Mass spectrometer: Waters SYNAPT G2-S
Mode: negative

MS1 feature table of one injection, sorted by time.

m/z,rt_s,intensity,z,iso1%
447.225,428,9.8e2,-,-
521.332,428,9.6e2,-,-
341.197,428,7.6e2,-,-
171.139,428,7.5e2,-,-
491.323,428,6.9e2,-,-
439.233,428,5.0e2,-,-
239.084,431,1.4e3,2,26
609.360,431,9.8e2,-,-
419.264,431,8.6e2,-,-
455.262,431,8.3e2,-,-
267.160,431,6.9e2,-,-
327.217,431,5.7e2,-,-
445.279,431,5.2e2,-,-
489.213,435,1.2e3,-,-
355.249,435,1.0e3,-,-
455.266,435,7.3e2,-,-
553.298,435,7.1e2,-,-
279.159,435,6.5e2,-,-
367.211,435,5.4e2,-,-
431.265,435,4.8e2,-,-
195.912,435,4.1e2,-,-
467.228,440,1.6e3,-,-
351.163,440,1.6e3,-,-
469.244,440,1.1e3,-,-
491.250,440,1.0e3,-,-
481.281,440,7.9e2,-,-
469.280,440,7.0e2,-,-
307.154,440,6.7e2,-,-
457.281,440,6.0e2,-,-
237.150,440,5.3e2,-,-
529.300,440,3.1e2,-,-
321.171,440,3.1e2,-,-
151.922,440,2.5e2,-,-
323.186,443,4.9e2,-,-
561.266,448,1.4e3,-,-
269.175,448,1.4e3,-,-
393.191,448,1.0e3,-,-
328.159,448,9.1e2,-,-
479.264,448,7.7e2,-,-
459.260,448,6.5e2,-,-
291.159,448,5.8e2,-,-
505.338,448,4.4e2,-,-
209.154,452,1.5e3,-,-
371.206,452,1.1e3,-,-
457.276,452,5.5e2,-,-
383.207,452,5.3e2,-,-
471.294,452,4.1e2,1,47
393.227,452,3.3e2,-,-
373.186,456,1.3e3,-,-
447.260,456,1.3e3,1,43
225.068,456,9.9e2,-,-
531.279,456,5.9e2,-,-
449.211,456,5.3e2,-,-
146.961,456,4.6e2,-,-
154.947,456,3.6e2,-,-
459.297,456,3.0e2,-,-
239.074,456,1.7e2,-,-
425.253,460,1.1e3,-,-
221.154,460,7.9e2,-,-
453.174,460,7.8e2,-,-
373.221,460,3.5e2,-,-
121.031,460,2.1e2,-,-
341.178,460,2.0e2,-,-
257.175,463,1.4e3,-,-
473.273,463,9.8e2,-,-
341.196,463,9.6e2,-,-
481.278,463,8.2e2,-,-
409.184,463,8.2e2,-,-
331.190,463,2.9e2,-,-
395.242,468,9.0e2,-,-
361.165,468,7.3e2,-,-
600.226,468,6.0e2,-,-
183.012,468,5.9e2,-,-
483.295,468,5.3e2,-,-
384.933,468,5.0e2,-,-
174.864,468,2.9e2,-,-
485.311,468,2.5e2,-,-
289.618,471,1.0e3,2,29
399.200,471,1.0e3,-,-
343.212,471,8.6e2,-,-
177.902,471,2.9e2,-,-
509.238,476,1.2e3,-,-
102.949,476,4.7e2,-,-
480.274,476,2.6e2,-,-
186.939,476,2.0e2,-,-
339.164,476,2.0e2,-,-
375.237,480,4.1e2,-,-
256.845,480,3.6e2,-,-
136.891,480,2.4e2,-,-
313.238,484,5.0e2,-,-
240.910,484,3.6e2,-,-
309.205,484,1.9e2,-,-
413.214,484,1.5e2,-,-
250.841,488,2.7e2,-,-
534.843,488,2.1e2,-,-
176.895,488,1.7e2,-,-
199.851,491,2.5e2,-,-
588.897,491,1.7e2,-,-
354.830,491,1.6e2,-,-
285.116,496,1.5e3,-,-
597.290,496,9.4e2,-,-
311.221,496,6.9e2,-,-
231.930,496,3.0e2,-,-
238.836,496,2.2e2,-,-
343.249,499,7.8e2,-,-
266.151,499,4.9e2,-,-
411.239,499,4.4e2,-,-
176.859,499,2.4e2,-,-
358.875,499,2.1e2,-,-
353.232,499,1.7e2,-,-
271.064,504,1.2e3,-,-
146.939,504,5.8e2,-,-
312.171,504,3.0e2,-,-
177.904,504,2.7e2,-,-
118.933,504,2.1e2,-,-
271.228,507,5.8e2,-,-
279.615,507,3.5e2,-,-
295.136,507,3.3e2,-,-
465.101,507,2.6e2,-,-
222.840,507,2.5e2,-,-
112.052,507,2.4e2,-,-
374.906,507,1.7e2,-,-
184.915,507,1.6e2,-,-
473.281,512,7.0e2,-,-
150.916,512,5.7e2,-,-
474.284,512,3.8e2,-,-
146.924,512,3.5e2,-,-
381.230,512,2.3e2,-,-
464.877,512,2.2e2,-,-
339.913,512,2.1e2,-,-
793.460,516,1.5e3,-,-
269.212,516,6.6e2,-,-
407.188,516,2.2e2,-,-
227.164,516,2.1e2,-,-
379.213,516,1.8e2,-,-
837.485,519,1.0e3,-,-
309.172,519,5.3e2,-,-
187.941,519,3.2e2,-,-
148.919,519,1.9e2,-,-
172.992,519,1.6e2,-,-
191.019,519,1.5e2,-,-
260.916,524,3.2e2,-,-
255.198,524,1.8e2,-,-
315.253,527,1.5e3,-,-
343.249,527,1.4e3,-,-
192.929,527,6.1e2,-,-
306.916,527,2.8e2,-,-
267.144,527,2.5e2,-,-
157.931,527,2.2e2,-,-
398.886,527,2.2e2,-,-
102.949,532,4.8e2,-,-
277.143,532,4.0e2,-,-
396.891,540,4.1e2,-,-
330.899,540,2.1e2,-,-
107.050,540,1.9e2,-,-
264.160,544,1.4e3,-,-
295.227,544,3.6e2,-,-
321.210,544,3.1e2,-,-
134.061,544,3.0e2,-,-
365.232,547,4.0e2,-,-
297.243,552,1.5e3,-,-
407.186,552,1.4e3,1,27
309.174,552,5.9e2,-,-
135.894,552,1.9e2,-,-
121.029,552,1.6e2,-,-
313.110,555,6.9e2,-,-
298.245,555,5.6e2,-,-
342.198,555,4.4e2,-,-
353.199,555,3.0e2,-,-
311.201,560,1.1e3,-,-
269.212,560,9.1e2,-,-
309.150,560,6.5e2,-,-
415.271,560,3.4e2,-,-
543.161,560,2.8e2,-,-
260.918,560,2.4e2,-,-
101.942,560,2.2e2,-,-
294.831,564,4.2e2,-,-
397.159,564,2.6e2,-,-
317.952,564,2.2e2,-,-
187.007,568,1.5e3,1,9
341.195,568,1.3e3,-,-
394.890,568,8.0e2,-,-
183.013,568,5.4e2,-,-
177.903,568,4.3e2,-,-
217.853,568,3.7e2,-,-
212.002,568,3.3e2,-,-
400.832,568,2.6e2,-,-
477.194,568,2.4e2,-,-
263.104,568,2.2e2,-,-
101.925,568,1.5e2,-,-
326.903,572,6.8e2,-,-
328.903,572,5.2e2,-,-
271.063,572,3.6e2,-,-
246.039,572,3.5e2,-,-
292.984,572,3.5e2,-,-
298.155,572,3.2e2,-,-
272.821,572,2.6e2,-,-
772.781,572,2.4e2,-,-
772.713,572,2.2e2,-,-
384.769,572,1.8e2,-,-
216.854,575,1.1e3,-,-
114.934,575,1.0e3,-,-
327.126,575,9.4e2,-,-
377.272,575,8.9e2,1,40
256.846,575,8.8e2,-,-
358.846,575,7.6e2,-,-
190.928,575,7.1e2,-,-
258.916,575,6.7e2,-,-
307.159,575,6.2e2,-,-
427.177,575,6.1e2,-,-
578.780,575,4.2e2,-,-
766.767,575,4.0e2,-,-
682.807,575,3.2e2,-,-
264.856,575,3.0e2,-,-
342.872,580,1.7e3,-,-
510.880,580,4.5e2,-,-
840.694,580,4.4e2,-,-
308.197,580,4.4e2,-,-
100.926,580,4.1e2,-,-
272.886,580,3.5e2,-,-
405.192,580,3.5e2,-,-
614.821,580,3.4e2,-,-
279.163,580,3.3e2,-,-
172.957,580,2.9e2,-,-
307.823,580,2.8e2,-,-
552.779,580,2.6e2,-,-
198.863,580,2.6e2,-,-
732.725,580,2.6e2,-,-
145.931,580,2.5e2,-,-
236.842,580,2.4e2,-,-
816.688,580,2.3e2,-,-
233.973,580,2.2e2,-,-
818.647,580,1.7e2,-,-
206.898,584,1.1e3,-,-
410.861,584,7.8e2,-,-
321.205,584,4.8e2,-,-
348.886,584,4.0e2,-,-
176.895,584,2.9e2,-,-
830.668,584,2.9e2,-,-
484.791,584,2.5e2,-,-
768.778,584,2.3e2,-,-
294.183,584,1.8e2,-,-
118.927,588,8.5e2,-,-
494.820,588,7.7e2,-,-
355.156,588,6.8e2,-,-
239.836,588,5.8e2,-,-
199.851,588,4.1e2,-,-
834.753,588,4.0e2,-,-
782.743,588,3.8e2,-,-
332.845,588,3.3e2,-,-
284.840,588,3.0e2,-,-
798.801,588,2.8e2,-,-
538.884,588,2.8e2,-,-
360.974,588,2.5e2,-,-
390.784,588,2.4e2,-,-
213.039,588,2.0e2,-,-
588.896,592,1.0e3,-,-
630.792,592,6.4e2,-,-
562.807,592,5.1e2,-,-
179.055,592,4.8e2,-,-
546.834,592,4.8e2,-,-
510.792,592,4.7e2,-,-
714.751,592,4.5e2,1,43
720.769,592,3.5e2,-,-
300.810,592,3.2e2,-,-
379.269,592,2.6e2,-,-
172.990,592,2.6e2,-,-
272.882,592,2.5e2,-,-
416.877,597,1.0e3,-,-
222.841,597,9.0e2,-,-
478.848,597,6.3e2,-,-
201.859,597,4.9e2,-,-
698.782,597,4.8e2,-,-
584.801,597,4.7e2,-,-
374.809,597,4.7e2,-,-
195.905,597,4.4e2,-,-
236.961,597,4.1e2,-,-
798.714,597,3.7e2,-,-
730.728,597,3.5e2,-,-
662.744,597,3.3e2,-,-
594.757,597,3.3e2,-,-
788.684,597,2.7e2,-,-
306.823,600,8.4e2,-,-
145.924,600,6.9e2,-,-
426.834,600,6.8e2,-,-
290.859,600,5.9e2,-,-
312.836,600,5.8e2,-,-
432.194,600,5.7e2,-,-
374.815,600,5.3e2,-,-
433.189,600,4.9e2,1,36
578.868,600,3.9e2,-,-
586.810,600,3.6e2,-,-
664.827,600,3.4e2,-,-
704.724,600,2.9e2,-,-
814.690,600,2.6e2,-,-
668.772,600,2.4e2,-,-
824.730,604,3.0e2,-,-
137.892,604,2.8e2,-,-
348.818,604,1.8e2,-,-
244.975,608,4.1e2,-,-
804.732,612,4.2e2,1,59
596.839,612,4.1e2,-,-
142.929,612,3.4e2,-,-
198.865,612,3.2e2,-,-
706.809,612,3.2e2,-,-
254.810,612,2.3e2,-,-
138.910,612,2.2e2,-,-
714.765,612,2.1e2,-,-
726.721,612,2.0e2,-,-
343.873,612,1.9e2,-,-
265.904,617,5.7e2,-,-
762.753,617,4.9e2,-,-
102.932,617,4.2e2,-,-
191.057,617,3.0e2,-,-
553.068,617,1.8e2,-,-
442.806,620,4.1e2,-,-
385.936,620,4.1e2,-,-
526.764,620,3.0e2,-,-
333.135,625,1.6e3,1,17
369.173,625,1.3e3,-,-
101.934,625,1.2e3,-,-
212.911,625,7.9e2,-,-
365.140,625,6.7e2,-,-
295.159,625,4.6e2,-,-
328.809,625,4.6e2,-,-
444.892,625,2.8e2,-,-
586.801,625,2.4e2,-,-
298.887,625,1.5e2,-,-
348.885,628,4.8e2,-,-
205.938,628,3.6e2,-,-
376.903,628,3.2e2,-,-
698.775,628,2.8e2,-,-
521.912,628,2.1e2,-,-
258.916,628,2.1e2,-,-
132.901,628,2.0e2,-,-
810.680,628,1.6e2,-,-
638.820,632,4.8e2,-,-
730.815,632,4.4e2,-,-
250.964,632,3.3e2,-,-
621.844,632,3.0e2,-,-
724.869,632,2.9e2,-,-
600.769,632,2.3e2,-,-
752.718,632,1.9e2,-,-
662.827,637,6.0e2,-,-
280.899,637,5.6e2,-,-
710.754,637,5.3e2,-,-
816.772,637,3.2e2,-,-
442.891,640,6.7e2,-,-
225.955,640,3.0e2,-,-
802.727,640,2.3e2,-,-
532.790,640,2.2e2,-,-
409.310,645,1.7e3,-,-
668.757,648,4.5e2,-,-
271.065,648,3.9e2,-,-
642.760,648,3.5e2,-,-
569.838,648,2.9e2,-,-
364.858,648,2.8e2,-,-
834.758,648,2.1e2,-,-
786.756,648,1.8e2,-,-
588.896,653,1.1e3,1,16
334.919,653,5.0e2,-,-
684.736,653,2.9e2,-,-
746.700,653,2.8e2,-,-
502.840,653,2.5e2,-,-
804.721,653,2.3e2,-,-
596.880,653,1.9e2,-,-
658.737,653,1.9e2,-,-
574.763,653,1.8e2,-,-
432.851,656,9.8e2,-,-
128.929,656,7.5e2,-,-
220.955,656,4.9e2,-,-
644.758,656,3.4e2,-,-
726.723,656,2.5e2,-,-
831.755,656,2.2e2,-,-
805.729,656,2.0e2,-,-
141.924,660,4.9e2,-,-
172.991,660,2.3e2,-,-
422.826,660,1.4e2,-,-
646.768,665,4.4e2,-,-
469.901,665,3.5e2,-,-
728.724,665,3.4e2,-,-
338.865,665,3.2e2,-,-
402.913,665,2.7e2,-,-
637.817,665,2.5e2,-,-
165.042,665,2.3e2,-,-
836.762,665,1.8e2,-,-
407.187,668,5.7e2,-,-
296.872,668,3.5e2,-,-
263.960,668,3.2e2,-,-
782.731,668,2.5e2,-,-
172.942,673,2.6e2,-,-
763.766,673,2.4e2,-,-
759.780,673,1.9e2,-,-
213.912,673,1.5e2,-,-
178.051,676,1.3e3,-,-
432.857,676,7.2e2,-,-
826.800,676,3.9e2,-,-
183.013,676,2.9e2,-,-
442.807,676,2.3e2,-,-
789.779,676,2.3e2,-,-
